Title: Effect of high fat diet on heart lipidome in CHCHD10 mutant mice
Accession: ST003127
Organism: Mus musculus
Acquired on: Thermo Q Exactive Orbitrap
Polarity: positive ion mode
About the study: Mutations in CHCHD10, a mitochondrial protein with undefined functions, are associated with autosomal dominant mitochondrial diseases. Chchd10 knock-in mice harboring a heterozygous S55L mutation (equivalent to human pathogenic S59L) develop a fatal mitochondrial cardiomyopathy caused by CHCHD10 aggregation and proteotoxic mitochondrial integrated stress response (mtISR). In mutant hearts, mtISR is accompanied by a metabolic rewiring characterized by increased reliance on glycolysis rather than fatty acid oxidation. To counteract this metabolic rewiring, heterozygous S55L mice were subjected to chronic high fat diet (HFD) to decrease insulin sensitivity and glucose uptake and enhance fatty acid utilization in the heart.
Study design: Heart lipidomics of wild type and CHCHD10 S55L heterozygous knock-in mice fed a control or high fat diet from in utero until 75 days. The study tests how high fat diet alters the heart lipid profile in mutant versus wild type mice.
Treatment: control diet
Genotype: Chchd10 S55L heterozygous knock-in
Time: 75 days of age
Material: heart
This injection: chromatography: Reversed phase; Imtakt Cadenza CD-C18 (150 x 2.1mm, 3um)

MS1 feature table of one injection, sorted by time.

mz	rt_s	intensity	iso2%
579.2692	468	2.5e5	-
716.4455	468	2.4e5	-
985.6207	469	3.7e6	17
336.3253	469	3.3e6	3
526.2871	469	3.2e6	6
520.2796	469	3.1e6	6
464.3128	469	2.1e6	4
1007.6024	469	1.9e6	15
341.3043	469	1.6e6	2
1027.6676	469	8.5e5	16
319.2989	469	7.4e5	-
563.3293	469	7.3e5	-
1029.5844	469	6.1e5	22
377.3213	469	5.6e5	-
1023.5709	469	4.7e5	33
588.2578	469	4.5e5	-
838.5971	469	3.1e5	-
566.3808	470	6.6e5	-
542.2609	470	5.8e5	-
566.2754	470	4.2e5	-
839.0994	472	3.3e5	-
326.3048	474	1.3e6	-
508.3392	474	8.8e5	-
496.4203	475	2.9e5	-
340.3933	475	2.6e5	-
342.3727	476	4.0e5	-
626.4831	476	3.7e5	-
664.4541	477	3.9e5	8
373.2110	477	2.4e5	-
538.3866	481	1.9e6	7
625.3647	483	6.8e5	7
654.3320	483	3.4e5	9
508.3764	485	6.0e5	5
651.3803	486	4.2e5	8
910.6463	488	2.8e5	20
256.2269	492	3.7e5	-
678.4697	497	1.8e6	9
510.3914	498	1.1e6	6
282.2787	498	7.0e5	-
560.3681	498	6.7e5	7
250.1773	500	5.0e5	-
866.6188	500	3.3e5	-
424.2817	501	4.8e6	6
270.2423	501	2.0e6	-
771.6445	501	1.9e6	13
271.2263	501	1.3e6	-
362.3024	501	9.4e5	-
406.2923	501	8.1e5	-
793.6264	501	7.7e5	16
445.3989	501	7.5e5	-
487.4464	501	7.0e5	11
368.3154	501	4.6e5	-
459.4149	501	4.5e5	-
444.3307	501	2.3e5	-
430.3634	502	1.8e6	3
266.1722	502	8.2e5	-
473.4308	502	7.7e5	-
444.3791	502	5.7e5	-
885.3665	503	4.8e6	18
902.3933	503	4.2e6	19
930.4248	503	2.2e6	21
923.3225	503	6.5e5	27
907.3486	504	1.7e6	18
986.4873	504	9.1e5	27
972.4719	504	5.3e5	20
929.4046	504	2.7e5	-
640.4986	504	2.7e5	-
564.4465	506	4.3e6	7
790.5582	506	4.0e5	17
386.3254	509	1.9e6	2
456.4044	509	1.2e6	4
448.2960	509	4.8e5	-
757.6477	509	3.7e5	-
836.6000	509	2.5e5	18
822.5936	509	2.4e5	-
466.3291	511	3.2e6	5
482.4202	511	8.8e5	6
488.3109	511	8.1e5	5
510.2931	511	3.5e5	-
402.2996	511	2.8e5	-
256.2270	516	3.5e5	-
520.4211	518	2.1e6	6
496.3398	519	7.5e5	5
326.3779	523	1.1e6	3
771.6448	525	2.1e6	13
312.3621	525	1.3e6	3
445.3990	525	4.9e5	-
487.4466	525	4.5e5	-
444.3793	525	4.5e5	-
250.1775	525	4.3e5	-
473.4310	525	4.2e5	-
459.4152	525	2.9e5	-
424.2819	527	2.6e6	7
430.3636	527	1.8e6	2
270.2424	527	1.3e6	-
362.3025	527	1.1e6	-
271.2264	527	9.7e5	-
793.6268	527	7.9e5	11
266.1723	527	7.7e5	-
628.1943	527	5.8e5	38
790.5585	527	5.5e5	14
287.2213	527	5.1e5	-
394.2162	527	3.5e5	-
368.3157	527	2.8e5	-
523.3603	528	7.6e5	-
337.1669	528	2.5e5	33
518.4050	529	5.1e5	-
549.3762	529	2.7e5	-
517.3671	530	4.2e5	10
968.2272	530	2.9e5	16
387.3036	530	2.8e5	-
552.4024	532	9.6e5	6
476.3945	532	7.7e5	4
539.3498	532	4.7e5	-
298.3467	532	2.6e5	-
788.5434	533	2.7e5	-
459.3676	533	2.5e5	-
543.3831	538	7.0e5	5
413.3206	538	4.9e5	-
565.3652	539	1.1e6	5
581.3390	539	2.5e5	11
786.5983	543	4.5e5	-
595.5047	544	2.5e5	-
317.2838	547	2.6e5	-
432.3683	547	2.5e5	-
309.2787	547	2.4e5	-
334.3103	548	1.7e6	2
574.3841	552	7.3e5	8
578.4179	552	2.8e5	6
788.5434	552	2.5e5	-
925.5200	553	5.3e5	15
742.5674	553	3.3e5	8
947.5018	554	3.3e5	17
552.3100	559	2.4e5	8
511.2831	560	2.5e5	-
393.2976	563	3.8e5	-
698.5418	565	4.0e5	11
490.4257	567	2.5e5	7
569.4354	572	3.6e5	8
328.3209	573	1.6e6	3
368.4251	574	1.0e6	4
342.3730	577	1.3e6	3
510.3557	577	5.7e5	5
755.5604	577	2.6e5	16
654.5153	578	4.6e5	8
507.3661	584	2.9e5	-
502.4105	585	2.4e5	-
925.5208	589	3.2e5	16
947.5028	590	2.5e5	-
610.4893	592	3.9e5	8
533.3818	593	3.0e5	-
528.4264	593	2.6e5	-
284.2947	604	2.6e5	-
566.4629	607	2.9e5	7
310.3103	611	1.3e6	3
538.4233	613	3.3e5	6
510.4518	618	4.3e5	6
702.2133	620	4.0e5	44
484.4359	622	5.8e5	6
796.5463	622	2.9e5	-
774.5638	623	1.1e6	13
800.5794	623	6.5e5	14
822.5631	623	3.3e5	-
786.6004	624	3.9e5	-
818.5893	627	5.3e5	14
672.5046	627	3.4e5	-
256.2268	629	3.2e5	-
436.3408	629	2.5e5	-
927.5349	630	3.2e5	17
459.4150	630	2.8e5	-
319.2992	633	1.8e6	3
671.6442	633	6.3e5	11
358.3075	634	2.7e5	-
772.5481	635	3.1e5	-
798.5632	636	3.0e5	-
284.2945	639	2.9e5	-
816.5738	640	2.8e5	-
354.4090	641	2.9e6	3
413.2658	641	4.8e5	-
340.3935	643	2.8e6	3
391.2839	643	9.7e5	-
774.5637	644	4.0e5	-
786.6003	646	3.8e5	-
326.3779	651	6.9e5	3
567.3802	653	4.9e5	5
545.3983	653	2.7e5	9
593.3957	654	2.8e5	-
786.5279	656	2.6e5	19
393.2973	659	6.8e5	3
408.2793	660	2.4e5	72
580.4337	675	5.5e5	7
574.4383	676	3.6e5	8
473.3178	678	1.2e6	5
411.3441	684	4.6e5	4
836.5432	688	4.6e5	19
841.4985	688	2.8e5	14
925.5195	689	1.5e6	16
947.5012	689	7.9e5	16
969.4833	689	3.4e5	16
942.5462	689	3.4e5	15
599.5032	689	2.9e5	8
767.4825	710	2.7e5	12
812.5431	716	3.9e5	14
370.4040	718	3.3e6	4
878.4931	718	3.4e5	18
817.4980	718	2.9e5	-
776.5787	718	2.8e5	13
856.5112	719	1.1e6	17
786.5998	720	4.5e5	-
606.4756	721	3.4e5	7
852.5530	730	3.8e5	17
776.2315	730	3.2e5	56
802.5367	734	2.7e5	15
702.5064	735	3.1e5	12
815.4794	737	7.6e5	-
337.2731	739	1.7e6	3
793.4976	739	1.6e6	14
771.5153	739	9.1e5	13
809.4667	739	2.4e5	17
788.5423	740	2.0e6	13
786.5991	740	4.9e5	-
388.3415	746	8.4e5	-
862.5570	746	3.0e5	-
759.6264	747	4.4e5	-
360.3226	748	4.1e6	-
282.2784	748	1.2e6	-
296.2941	748	6.7e5	-
697.6554	748	4.1e5	-
497.3149	748	3.9e5	-
303.3040	749	2.6e6	-
802.5940	749	9.8e5	-
548.5220	749	9.5e5	-
587.5107	749	7.9e5	-
268.2628	749	7.2e5	-
649.6585	749	6.6e5	-
419.3147	749	5.5e5	-
312.3252	751	7.1e5	-
422.2928	751	6.6e5	-
490.2809	751	3.3e5	-
355.3671	752	5.6e5	-
876.4738	752	3.0e5	-
547.5185	753	2.1e6	-
854.4918	753	5.9e5	-
254.2471	753	2.5e5	-
832.5102	754	2.4e6	14
752.5207	754	4.6e5	-
855.4958	758	2.8e5	-
512.4663	759	5.7e5	-
612.1618	759	2.9e5	-
441.2968	759	2.6e5	-
828.5520	760	3.0e6	17
786.5989	760	3.8e5	-
850.5348	763	2.8e5	25
826.5940	764	5.3e5	11
623.5033	764	2.9e5	13
900.5583	765	5.4e5	-
800.5782	765	5.2e5	-
905.5134	765	4.1e5	16
552.1960	768	2.9e5	29
778.5368	769	8.0e5	-
802.5941	773	5.8e5	17
364.3567	774	2.4e5	-
612.1621	779	3.2e5	36
728.5212	780	9.1e5	12
808.5109	780	4.0e5	16
900.5514	784	6.4e5	16
838.5579	785	5.2e5	-
843.5130	785	3.8e5	16
907.3270	785	3.1e5	23
869.3713	786	8.3e5	19
891.3530	786	5.1e5	19
970.4919	786	4.8e5	36
914.4295	786	4.7e5	18
876.5580	786	3.2e5	-
886.3979	786	3.0e5	22
881.5131	786	2.7e5	-
599.5025	786	2.6e5	-
949.5159	789	3.5e5	20
702.5059	789	3.2e5	-
927.5341	790	6.5e5	15
1169.7137	792	5.8e5	32
1191.6964	792	3.5e5	23
854.5678	792	2.9e5	-
754.5367	793	2.9e6	13
312.3254	793	1.8e6	3
827.5376	797	3.4e5	-
1153.7189	798	7.0e5	27
1175.7009	798	3.8e5	29
717.5530	798	3.1e5	11
800.5773	801	3.2e5	-
786.5054	803	8.5e5	13
826.5927	808	2.6e5	-
764.5432	811	3.9e5	-
311.2573	811	2.6e5	-
769.4975	812	5.3e5	-
747.5153	812	3.3e5	11
800.5181	814	7.1e5	-
814.5580	817	4.7e5	19
1179.7341	817	2.4e5	-
452.5179	818	5.3e5	-
608.4636	819	1.2e6	9
819.5117	819	5.9e5	18
876.5489	820	3.3e6	18
802.5334	820	2.7e6	-
892.5228	820	7.0e5	32
887.5112	820	4.0e5	25
884.5406	822	1.6e6	17
961.5266	822	5.9e5	18
786.5987	823	5.8e5	-
788.6133	823	2.5e5	-
826.5335	825	1.5e6	-
927.4950	825	3.3e5	-
900.5573	826	1.0e6	31
623.5022	826	7.6e5	-
883.5306	826	4.0e5	-
771.5149	826	2.5e5	-
905.5133	828	7.9e5	-
788.5421	828	7.2e5	-
599.5022	828	6.9e5	-
793.4972	828	5.1e5	-
326.3410	828	4.1e5	-
675.5419	831	4.3e6	10
880.5827	831	1.7e6	-
836.5200	831	5.9e5	14
697.5237	832	5.7e5	10
678.5052	834	1.5e6	9
649.5179	835	2.9e5	14
931.5286	836	2.9e5	-
926.5735	837	5.2e5	18
842.5069	838	3.5e5	-
546.4869	838	2.5e5	-
755.5189	841	5.6e5	-
882.5887	841	5.5e5	16
339.2884	842	3.5e6	4
773.5305	842	3.2e6	14
337.2727	842	2.9e6	-
817.4942	842	1.7e6	18
811.4829	842	8.4e5	19
818.5891	842	4.7e5	17
902.4718	842	3.5e5	-
874.6509	842	2.5e5	25
833.4684	842	2.5e5	-
494.5647	843	4.0e5	-
792.5615	844	7.6e5	-
704.5202	848	3.6e6	-
808.5104	848	3.3e6	19
850.2496	849	5.2e5	70
800.5779	849	4.6e5	-
792.4928	850	3.5e5	-
789.5230	850	2.9e5	-
723.5383	851	4.2e6	14
776.5173	851	1.6e6	-
739.5138	851	8.4e5	-
760.5788	851	2.9e5	-
910.5055	853	9.7e5	-
706.5272	853	4.1e5	-
827.5979	853	4.0e5	-
888.6206	854	1.5e6	-
953.5004	854	1.2e6	33
874.6036	854	8.7e5	-
728.5212	854	6.5e5	-
788.5173	854	5.5e5	-
856.5084	855	9.9e5	-
841.5539	855	9.4e5	-
985.6740	855	7.8e5	-
832.6554	855	6.3e5	-
1039.4825	855	5.2e5	-
950.5218	855	4.7e5	-
726.5007	855	2.7e5	-
853.0513	856	2.2e6	-
920.5369	856	2.1e6	-
768.5528	856	1.0e6	-
705.5516	856	8.0e5	-
914.5198	856	7.0e5	-
849.5423	856	5.9e5	-
972.5068	856	5.1e5	-
931.5065	856	4.4e5	-
988.5256	856	3.7e5	-
834.5249	857	4.7e6	15
830.5010	857	3.5e6	21
878.4905	857	3.3e5	-
889.6196	858	7.5e5	-
912.5106	858	4.8e5	-
758.4716	858	3.4e5	-
810.5963	858	2.9e5	-
826.5917	860	5.0e5	-
875.6085	860	4.3e5	-
788.5559	860	3.0e5	-
729.5225	860	2.9e5	-
736.4897	862	8.4e5	-
774.5321	862	3.1e5	-
624.4817	862	2.9e5	-
988.4716	863	3.7e5	-
915.4495	863	3.4e5	-
971.4828	863	3.2e5	-
339.3440	863	3.0e5	-
903.4945	864	2.5e6	16
897.4842	864	2.0e6	20
774.5643	864	5.1e5	-
802.5335	865	3.9e6	-
